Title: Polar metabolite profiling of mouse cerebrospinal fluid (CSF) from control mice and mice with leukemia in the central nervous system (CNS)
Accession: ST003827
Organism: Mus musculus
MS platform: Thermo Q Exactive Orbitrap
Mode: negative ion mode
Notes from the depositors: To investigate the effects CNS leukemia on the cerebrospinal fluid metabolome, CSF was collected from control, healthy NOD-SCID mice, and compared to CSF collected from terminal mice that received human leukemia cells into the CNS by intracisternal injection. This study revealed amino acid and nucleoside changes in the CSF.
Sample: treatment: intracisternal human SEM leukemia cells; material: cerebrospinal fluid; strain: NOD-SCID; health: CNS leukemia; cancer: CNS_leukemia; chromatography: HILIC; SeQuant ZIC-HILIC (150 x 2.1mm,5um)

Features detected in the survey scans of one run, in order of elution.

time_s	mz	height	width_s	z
173	178.984	1.2e6	21	-
173	126.012	5.4e5	16	-
173	284.024	5.1e5	19	-
173	165.056	4.5e5	18	-
174	295.010	1.1e6	17	-
174	219.078	7.0e5	51	-
174	447.025	6.1e5	22	-
176	220.019	4.5e6	76	-
176	223.036	2.2e6	21	-
176	310.003	1.8e6	13	-
176	335.041	7.0e5	16	-
176	365.065	5.3e5	29	-
176	327.036	4.8e5	31	-
177	468.954	1.3e6	21	1
177	138.020	5.6e6	38	-
177	364.062	3.3e6	30	-
177	116.035	1.7e6	6	-
177	122.995	1.5e6	78	-
177	98.025	1.5e6	14	-
177	120.009	1.1e6	78	-
177	165.997	1.1e6	78	-
177	136.040	8.6e5	97	-
177	188.987	8.4e5	10	-
177	149.994	8.0e5	67	-
177	101.061	7.4e5	18	-
177	124.003	6.7e5	69	-
177	483.036	6.3e5	23	-
177	212.057	5.7e5	40	-
177	72.046	5.4e5	11	-
177	174.997	5.3e5	30	-
177	239.020	5.1e5	28	-
179	224.978	3.0e6	59	-
179	193.062	1.1e6	34	-
179	101.044	8.3e5	10	-
179	72.009	6.6e5	11	-
179	224.986	6.0e5	37	-
179	213.041	5.1e5	46	-
179	447.004	4.5e5	32	-
181	125.036	4.3e6	16	-
181	141.019	2.4e6	32	-
181	241.036	1.9e6	17	-
181	209.009	1.5e6	14	-
181	87.009	1.4e6	16	-
181	143.035	1.1e6	21	-
181	465.073	1.1e6	14	1
181	133.994	7.5e5	75	-
181	265.036	7.3e5	18	-
181	225.052	5.4e5	27	-
181	192.013	4.8e5	24	-
182	99.009	4.5e6	14	-
182	241.083	2.4e6	16	-
182	136.994	2.3e6	86	-
182	742.956	1.6e6	21	-
182	228.023	1.1e6	15	-
182	348.978	1.0e6	22	-
182	453.025	6.6e5	13	1
182	232.988	6.2e5	11	-
184	117.056	2.6e6	8	-
184	122.003	2.0e6	22	-
184	166.051	1.1e6	19	-
184	181.062	9.6e5	72	-
184	370.973	8.4e5	16	2
184	424.958	4.8e5	27	-
184	261.062	4.7e5	18	-
184	743.959	4.7e5	26	-
185	407.002	4.2e6	24	1
185	397.948	2.0e6	23	-
185	194.046	1.0e6	24	-
185	229.036	9.6e5	15	-
185	155.000	7.9e5	13	-
185	346.981	7.1e5	22	1
185	211.025	6.6e5	22	-
185	270.062	6.6e5	22	-
187	315.036	1.1e6	16	1
187	165.019	7.9e5	21	-
187	563.020	7.2e5	21	-
189	139.051	1.6e6	19	-
189	366.971	1.4e6	14	-
189	195.041	1.4e6	29	-
189	148.988	6.3e5	6	-
189	477.036	6.3e5	19	-
189	371.018	5.1e5	18	-
190	339.029	1.7e6	20	1
190	123.902	1.3e6	30	-
190	442.933	7.1e5	21	-
190	123.010	6.7e5	8	-
192	128.035	3.8e6	115	-
192	209.057	3.4e6	35	-
192	415.007	1.5e6	19	-
192	110.025	1.2e6	25	-
192	122.033	9.4e5	14	-
192	399.058	6.6e5	18	-
192	481.063	5.5e5	24	1
192	255.051	5.3e5	24	-
192	253.036	4.5e5	15	-
193	533.992	3.4e6	14	1
193	253.047	2.2e6	27	-
193	535.078	5.8e5	13	-
193	106.996	1.5e6	18	-
193	182.046	9.3e5	38	-
193	148.987	6.2e5	6	-
193	125.900	5.3e5	10	-
193	250.018	5.0e5	31	-
195	198.041	2.8e6	19	-
195	154.015	2.4e6	22	-
195	199.983	1.7e6	19	-
195	154.051	9.9e5	48	-
195	179.989	9.9e5	62	-
195	307.067	6.5e5	22	-
195	251.067	6.2e5	17	-
195	189.041	4.5e5	24	-
196	396.999	5.9e5	33	-
196	259.046	2.3e6	20	-
196	179.000	1.0e6	10	-
196	179.056	9.3e5	37	-
196	287.041	8.8e5	32	-
196	169.014	7.7e5	29	-
196	149.000	6.4e5	14	-
196	221.022	6.0e5	17	-
196	250.036	5.5e5	11	-
196	142.051	5.5e5	24	-
198	490.882	4.7e6	36	-
198	124.040	1.4e6	137	-
198	199.025	1.2e6	25	-
198	123.010	8.2e5	6	-
198	196.062	5.9e5	14	-
200	113.036	3.5e6	16	-
200	449.012	1.1e6	29	-
200	492.877	1.0e6	33	-
200	454.057	8.1e5	10	-
200	298.943	8.0e5	3	-
200	165.993	7.4e5	64	-
200	378.989	6.8e5	19	1
200	131.035	5.5e5	19	-
201	171.030	1.4e6	17	-
201	125.024	1.2e6	35	-
201	383.966	1.1e6	23	-
201	413.030	8.9e5	12	1
201	428.041	6.2e5	11	-
201	170.046	6.1e5	19	-
201	213.982	6.1e5	56	-
201	219.176	4.8e5	96	-
202	392.987	4.2e6	36	1
202	461.908	2.4e6	31	-
203	223.025	3.0e6	15	1
203	886.858	9.3e5	19	-
203	491.885	7.7e5	33	-
203	177.997	7.4e5	27	-
203	305.069	4.8e5	11	-
204	382.974	2.2e6	21	-
204	167.035	6.5e5	14	-
204	887.860	4.7e5	17	-
206	470.052	4.6e5	11	-
206	161.009	5.6e6	14	-
206	71.014	2.2e6	17	-
206	225.041	1.2e6	20	1
208	75.009	1.3e6	130	-
208	385.042	1.3e6	33	-
208	178.984	1.1e6	16	-
208	179.000	9.7e5	8	-
208	136.033	8.0e5	19	-
208	215.056	6.7e5	16	-
208	298.943	6.2e5	5	-
208	245.067	5.5e5	18	-
208	76.970	5.3e5	102	-
208	118.023	4.7e5	11	-
209	275.041	4.6e6	19	-
209	257.030	2.6e6	29	-
209	179.991	1.3e6	70	-
209	348.981	1.0e6	14	-
209	584.909	9.8e5	12	-
209	290.979	6.8e5	21	-
209	369.047	6.2e5	11	-
209	458.876	6.0e5	24	-
209	183.030	4.8e5	17	-
209	888.855	4.5e5	14	-
211	170.010	4.6e6	19	-
211	276.044	7.1e5	14	-
211	554.933	6.9e5	14	-
212	462.900	1.0e6	27	1
212	319.970	1.7e6	17	-
212	151.963	1.6e6	36	-
212	414.920	9.7e5	21	-
212	187.025	4.8e5	14	-
214	552.936	3.0e6	13	1
214	243.051	4.4e5	37	-
214	213.004	1.9e6	32	-
214	136.004	1.8e6	13	-
214	260.923	1.5e6	27	-
214	228.051	1.5e6	20	-
214	151.998	1.1e6	69	-
214	183.066	8.5e5	14	-
214	168.030	6.9e5	21	-
214	227.067	6.5e5	14	-
214	426.891	5.8e5	8	-
214	876.867	5.4e5	13	-
216	111.020	6.9e5	16	-
216	298.943	6.1e5	5	-
216	289.029	5.1e5	11	-
217	183.078	1.4e6	46	-
